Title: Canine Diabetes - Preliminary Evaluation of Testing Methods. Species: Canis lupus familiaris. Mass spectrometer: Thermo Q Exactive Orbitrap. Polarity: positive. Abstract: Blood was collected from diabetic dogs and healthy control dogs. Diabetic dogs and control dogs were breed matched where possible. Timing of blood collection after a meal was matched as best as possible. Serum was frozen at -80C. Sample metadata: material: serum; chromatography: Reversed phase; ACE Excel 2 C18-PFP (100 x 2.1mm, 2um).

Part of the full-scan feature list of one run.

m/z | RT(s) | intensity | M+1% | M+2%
192.1048 | 73 | 1.7e5 | - | -
102.0913 | 73 | 5.4e5 | - | -
156.0628 | 73 | 2.8e5 | - | -
124.0392 | 73 | 8.7e5 | 8 | -
157.0167 | 73 | 8.0e5 | - | -
172.9562 | 73 | 2.0e5 | - | -
151.0178 | 73 | 1.8e5 | - | -
170.9764 | 74 | 2.5e5 | - | -
112.0007 | 74 | 2.4e5 | - | -
179.0126 | 74 | 2.3e5 | - | -
174.0338 | 74 | 1.7e5 | - | -
144.1017 | 74 | 8.0e5 | 8 | -
88.0393 | 74 | 3.9e5 | - | -
171.0760 | 74 | 5.9e5 | - | -
106.0107 | 74 | 3.7e5 | - | -
202.0503 | 74 | 2.1e5 | - | -
107.5054 | 75 | 2.3e5 | - | -
132.5019 | 75 | 5.6e5 | - | -
159.0761 | 75 | 4.7e5 | - | -
119.0134 | 75 | 3.7e5 | - | -
115.0119 | 75 | 3.6e5 | - | -
211.1047 | 75 | 3.0e5 | - | -
155.0812 | 75 | 1.2e6 | 8 | -
109.0282 | 75 | 1.0e6 | - | -
117.5187 | 75 | 8.7e5 | - | -
167.0370 | 75 | 4.3e5 | - | -
144.0052 | 75 | 3.4e5 | - | -
175.0011 | 75 | 2.9e5 | - | -
77.9986 | 75 | 2.7e5 | - | -
228.0972 | 75 | 2.6e5 | - | -
186.9559 | 75 | 2.2e5 | - | -
109.5287 | 75 | 1.7e5 | - | -
144.0099 | 75 | 9.4e5 | - | -
135.5193 | 75 | 7.6e5 | - | -
170.9966 | 75 | 5.7e5 | 14 | -
123.9927 | 75 | 5.6e5 | - | -
98.9841 | 75 | 5.4e5 | - | -
106.5069 | 75 | 4.7e5 | - | -
83.0216 | 75 | 3.2e5 | - | -
154.9898 | 75 | 2.9e5 | - | -
144.9918 | 75 | 2.6e5 | - | -
173.0055 | 75 | 2.1e5 | - | -
162.4928 | 75 | 1.8e5 | - | -
99.5121 | 75 | 9.1e5 | - | -
89.5067 | 75 | 5.9e5 | - | -
126.5198 | 75 | 3.7e5 | - | -
170.5004 | 75 | 3.2e5 | - | -
192.9641 | 75 | 3.1e5 | - | -
84.9954 | 75 | 3.1e5 | - | -
115.9979 | 75 | 2.5e5 | - | -
136.5174 | 75 | 2.0e5 | - | -
132.9979 | 76 | 1.3e6 | - | -
161.4952 | 76 | 1.2e6 | - | -
152.5132 | 76 | 9.8e5 | - | -
135.5006 | 76 | 9.0e5 | - | -
207.9979 | 76 | 7.1e5 | - | -
87.4982 | 76 | 7.0e5 | - | -
181.5069 | 76 | 6.0e5 | - | -
97.5143 | 76 | 5.3e5 | - | -
162.9900 | 76 | 4.7e5 | 11 | -
99.0138 | 76 | 4.5e5 | - | -
100.5099 | 76 | 4.4e5 | - | -
145.5042 | 76 | 4.0e5 | - | -
157.0468 | 76 | 3.6e5 | - | -
202.9959 | 76 | 2.6e5 | - | -
143.0194 | 76 | 2.4e5 | - | -
198.0171 | 76 | 2.0e5 | - | -
109.0096 | 76 | 1.9e5 | - | -
110.0264 | 76 | 1.8e5 | - | -
80.9478 | 76 | 1.8e5 | - | -
125.0030 | 76 | 1.2e6 | - | -
155.0159 | 76 | 1.1e6 | 14 | -
110.0200 | 76 | 1.1e6 | - | -
128.5249 | 76 | 9.4e5 | - | -
118.0148 | 76 | 8.1e5 | - | -
130.0498 | 76 | 7.6e5 | - | -
96.0154 | 76 | 6.3e5 | - | -
172.0600 | 76 | 6.1e5 | 9 | -
111.0201 | 76 | 4.3e5 | - | -
123.4967 | 76 | 2.7e5 | - | -
114.9871 | 76 | 2.5e5 | - | -
112.0179 | 76 | 2.1e5 | - | -
82.5371 | 76 | 2.0e5 | - | -
135.0650 | 76 | 1.9e5 | - | -
181.0181 | 76 | 1.8e5 | - | -
134.0138 | 76 | 1.7e5 | - | -
106.0068 | 76 | 1.7e5 | - | -
158.9610 | 76 | 7.5e5 | - | -
112.0426 | 76 | 7.4e5 | - | -
113.0267 | 76 | 2.5e5 | - | -
234.1441 | 76 | 2.1e5 | - | -
75.9901 | 76 | 2.1e5 | - | -
148.0424 | 76 | 1.0e6 | - | -
259.0917 | 76 | 6.1e5 | 11 | -
178.9681 | 77 | 9.0e5 | - | -
196.9788 | 77 | 5.6e5 | - | -
115.0501 | 77 | 5.8e5 | - | -
147.0270 | 77 | 3.1e5 | - | -
164.5130 | 77 | 2.6e5 | - | -
138.0221 | 77 | 1.8e5 | - | -
